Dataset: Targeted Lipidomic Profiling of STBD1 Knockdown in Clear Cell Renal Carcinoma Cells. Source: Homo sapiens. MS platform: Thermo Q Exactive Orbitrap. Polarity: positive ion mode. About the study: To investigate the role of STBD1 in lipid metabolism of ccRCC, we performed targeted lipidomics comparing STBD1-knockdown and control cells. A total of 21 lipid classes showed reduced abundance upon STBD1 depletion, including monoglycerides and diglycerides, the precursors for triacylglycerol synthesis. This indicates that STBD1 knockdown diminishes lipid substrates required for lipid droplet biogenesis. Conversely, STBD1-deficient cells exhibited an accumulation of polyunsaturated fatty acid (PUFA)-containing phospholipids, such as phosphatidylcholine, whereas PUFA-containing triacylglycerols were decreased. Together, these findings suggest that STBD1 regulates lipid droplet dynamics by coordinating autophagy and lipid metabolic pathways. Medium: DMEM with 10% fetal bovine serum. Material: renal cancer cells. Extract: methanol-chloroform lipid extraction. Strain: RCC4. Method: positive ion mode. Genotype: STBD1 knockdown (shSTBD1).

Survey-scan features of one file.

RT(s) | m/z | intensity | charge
667 | 884.5367 | 3.0e4 | -
667 | 741.5606 | 2.5e4 | -
668 | 603.4967 | 3.0e5 | 1
668 | 667.5279 | 2.1e5 | 1
668 | 732.7459 | 1.9e5 | 1
668 | 685.4362 | 1.1e5 | 1
668 | 216.9227 | 4.0e4 | -
668 | 889.6478 | 3.2e4 | -
668 | 828.8012 | 2.4e4 | -
670 | 798.6002 | 1.8e5 | 1
670 | 933.6923 | 6.3e4 | -
670 | 773.7613 | 4.2e4 | -
672 | 649.5173 | 5.2e5 | 1
672 | 666.5804 | 3.0e5 | 1
672 | 565.5676 | 1.3e5 | -
672 | 627.5370 | 1.1e5 | -
672 | 804.5901 | 9.9e4 | 1
672 | 802.5745 | 7.9e4 | 1
672 | 644.5985 | 7.2e4 | -
672 | 626.5878 | 6.7e4 | -
672 | 661.6144 | 6.7e4 | 1
672 | 666.6401 | 6.6e4 | -
672 | 587.5496 | 6.0e4 | -
672 | 824.5567 | 5.7e4 | -
672 | 644.5625 | 4.3e4 | -
673 | 780.5908 | 3.3e5 | -
673 | 824.6149 | 2.9e5 | 1
673 | 630.6189 | 2.2e5 | 1
673 | 1116.7787 | 2.1e5 | 1
673 | 850.6297 | 1.5e5 | 1
673 | 629.5126 | 1.3e5 | 1
673 | 1470.9431 | 1.1e5 | 1
673 | 648.6293 | 1.1e5 | -
673 | 1224.7577 | 9.7e4 | -
673 | 1492.9250 | 9.4e4 | 1
673 | 665.4916 | 8.5e4 | -
673 | 835.6673 | 7.5e4 | -
673 | 675.5325 | 7.2e4 | -
673 | 870.6338 | 6.8e4 | 1
673 | 888.6473 | 6.2e4 | -
673 | 658.6616 | 5.5e4 | -
673 | 972.7358 | 5.2e4 | -
673 | 1215.7324 | 4.3e4 | -
673 | 616.5652 | 4.3e4 | -
673 | 328.2565 | 2.8e4 | -
673 | 707.7506 | 2.6e4 | -
675 | 806.6485 | 6.7e5 | 1
675 | 794.6041 | 6.1e5 | 1
675 | 754.5754 | 5.3e5 | 1
675 | 828.6486 | 4.5e5 | 1
675 | 784.6670 | 1.9e5 | -
675 | 866.6643 | 1.7e5 | 1
675 | 776.5589 | 1.3e5 | -
675 | 660.6778 | 1.1e5 | -
675 | 873.6544 | 8.2e4 | -
675 | 892.6040 | 6.1e4 | -
675 | 862.5915 | 5.0e4 | -
675 | 777.7758 | 5.0e4 | -
675 | 791.5659 | 4.3e4 | -
675 | 820.5839 | 3.1e4 | -
675 | 309.2059 | 2.3e4 | -
676 | 1130.7554 | 4.9e5 | 1
676 | 1108.7732 | 4.5e5 | 1
676 | 758.6512 | 3.3e5 | 1
676 | 536.6136 | 2.0e5 | 1
676 | 604.6040 | 6.9e4 | -
676 | 668.6562 | 4.6e4 | -
678 | 731.7146 | 1.8e5 | 1
678 | 649.5392 | 1.7e5 | -
678 | 1267.8634 | 1.4e5 | 1
678 | 717.5657 | 1.2e5 | -
678 | 1289.8457 | 1.1e5 | 1
678 | 712.6110 | 6.1e4 | -
678 | 713.7033 | 5.8e4 | -
678 | 918.5569 | 4.3e4 | -
678 | 848.6171 | 3.8e4 | -
678 | 943.6254 | 3.7e4 | -
678 | 1311.8249 | 3.2e4 | -
678 | 687.6294 | 2.9e4 | -
678 | 840.5846 | 2.4e4 | -
678 | 430.9141 | 2.4e4 | -
680 | 691.5280 | 4.0e5 | 1
680 | 828.5890 | 2.8e5 | 1
680 | 850.5712 | 1.7e5 | 1
681 | 899.7392 | 1.6e5 | 1
681 | 686.5731 | 1.5e5 | -
681 | 602.5489 | 1.3e5 | 1
681 | 707.4991 | 1.1e5 | 1
681 | 822.6002 | 7.4e4 | -
681 | 701.5695 | 5.3e4 | -
681 | 209.1536 | 2.7e4 | -
683 | 618.5804 | 2.0e5 | -
683 | 838.5914 | 1.3e5 | 1
683 | 979.7248 | 5.3e4 | -
683 | 681.6877 | 5.1e4 | -
683 | 1001.7055 | 5.0e4 | 1
683 | 278.8932 | 3.1e4 | -
685 | 850.6702 | 6.4e5 | 1
685 | 796.6653 | 3.1e5 | 1
685 | 1134.7887 | 2.3e5 | 1
685 | 1156.7705 | 2.3e5 | 1
685 | 828.6928 | 2.2e5 | -
685 | 783.6093 | 1.0e5 | -
685 | 810.6815 | 8.3e4 | -
685 | 666.6397 | 8.1e4 | -
685 | 854.5797 | 5.4e4 | -
685 | 855.5814 | 5.3e4 | 1
685 | 906.5790 | 4.3e4 | -
685 | 854.6638 | 3.6e4 | -
685 | 756.5534 | 2.9e4 | -
685 | 220.9345 | 2.7e4 | -
686 | 704.5591 | 5.0e5 | 1
686 | 864.6070 | 2.0e5 | 1
686 | 726.5408 | 1.1e5 | 1
686 | 776.7722 | 8.7e4 | -
686 | 748.5270 | 6.7e4 | -
686 | 932.5948 | 4.2e4 | -
686 | 830.5637 | 3.2e4 | -
686 | 536.1661 | 3.1e4 | -
688 | 792.6324 | 3.5e5 | 1
688 | 611.5615 | 2.9e5 | -
688 | 824.6559 | 2.5e5 | 1
688 | 636.6405 | 2.5e5 | -
688 | 812.5934 | 1.9e5 | 1
688 | 916.6792 | 9.1e4 | 1
688 | 787.2304 | 7.8e4 | -
688 | 752.6371 | 4.2e4 | -
688 | 855.6682 | 3.5e4 | -
688 | 815.8193 | 3.5e4 | -
688 | 377.3262 | 3.4e4 | -
688 | 264.1957 | 2.5e4 | -
689 | 954.7248 | 5.6e5 | 1
689 | 630.6187 | 4.6e5 | 1
689 | 693.5414 | 3.7e5 | 1
689 | 832.6634 | 2.4e5 | 1
689 | 1010.6908 | 2.3e5 | -
689 | 648.6289 | 2.0e5 | 1
689 | 757.5941 | 2.0e5 | -
689 | 688.5878 | 1.4e5 | 1
689 | 785.2331 | 1.4e5 | -
689 | 1062.7046 | 1.4e5 | -
689 | 369.3515 | 1.1e5 | -
689 | 654.5811 | 1.0e5 | -
689 | 709.5174 | 6.9e4 | -
689 | 1053.6799 | 5.9e4 | -
689 | 811.6853 | 5.0e4 | -
689 | 1070.8750 | 4.3e4 | -
689 | 860.8115 | 3.6e4 | -
689 | 234.2215 | 2.6e4 | -
689 | 490.4462 | 2.5e4 | -
691 | 774.5408 | 6.2e5 | 1
691 | 808.6216 | 4.8e5 | 1
691 | 589.5559 | 2.0e5 | 1
691 | 822.6345 | 2.0e5 | 1
691 | 842.5266 | 1.7e5 | 1
691 | 480.3087 | 1.5e5 | -
691 | 593.4548 | 1.4e5 | -
691 | 831.6950 | 1.3e5 | 1
691 | 801.6872 | 1.3e5 | 1
691 | 1460.1417 | 1.1e5 | 1
691 | 462.2978 | 1.1e5 | -
691 | 918.6953 | 9.0e4 | 1
691 | 910.5141 | 8.0e4 | 1
691 | 392.2919 | 7.6e4 | -
691 | 830.6033 | 7.4e4 | 1
691 | 1482.1241 | 6.7e4 | 1
691 | 535.9421 | 6.7e4 | -
691 | 832.4981 | 6.5e4 | 1
691 | 836.5093 | 6.3e4 | -
691 | 823.6711 | 5.6e4 | -
691 | 473.2652 | 3.6e4 | -
691 | 890.6628 | 3.4e4 | -
691 | 682.6904 | 3.2e4 | -
691 | 280.2351 | 3.1e4 | -
691 | 440.2166 | 2.5e4 | -
691 | 759.5737 | 2.4e4 | -
693 | 677.5699 | 3.9e5 | 1
693 | 928.7087 | 1.8e5 | -
693 | 604.6029 | 1.4e5 | -
693 | 780.5904 | 1.3e5 | 1
693 | 1504.1063 | 4.1e4 | 1
693 | 768.5246 | 4.1e4 | -
693 | 900.4852 | 2.9e4 | -
693 | 904.4975 | 2.8e4 | -
693 | 253.1796 | 2.5e4 | -
694 | 719.5577 | 1.9e5 | 1
694 | 625.5169 | 1.9e5 | 1
694 | 714.6038 | 9.5e4 | -
694 | 623.6446 | 4.0e4 | -
694 | 281.2111 | 2.8e4 | -
696 | 651.5323 | 6.9e5 | 1
696 | 706.5747 | 6.4e5 | 1
696 | 1160.0038 | 5.5e5 | 1
696 | 1158.7858 | 3.4e5 | 1
696 | 1136.8041 | 3.4e5 | 1
696 | 659.4837 | 2.0e5 | -
696 | 629.5504 | 1.9e5 | -
696 | 703.5809 | 5.2e4 | -
696 | 668.5955 | 4.8e4 | -
696 | 832.6209 | 3.1e4 | -
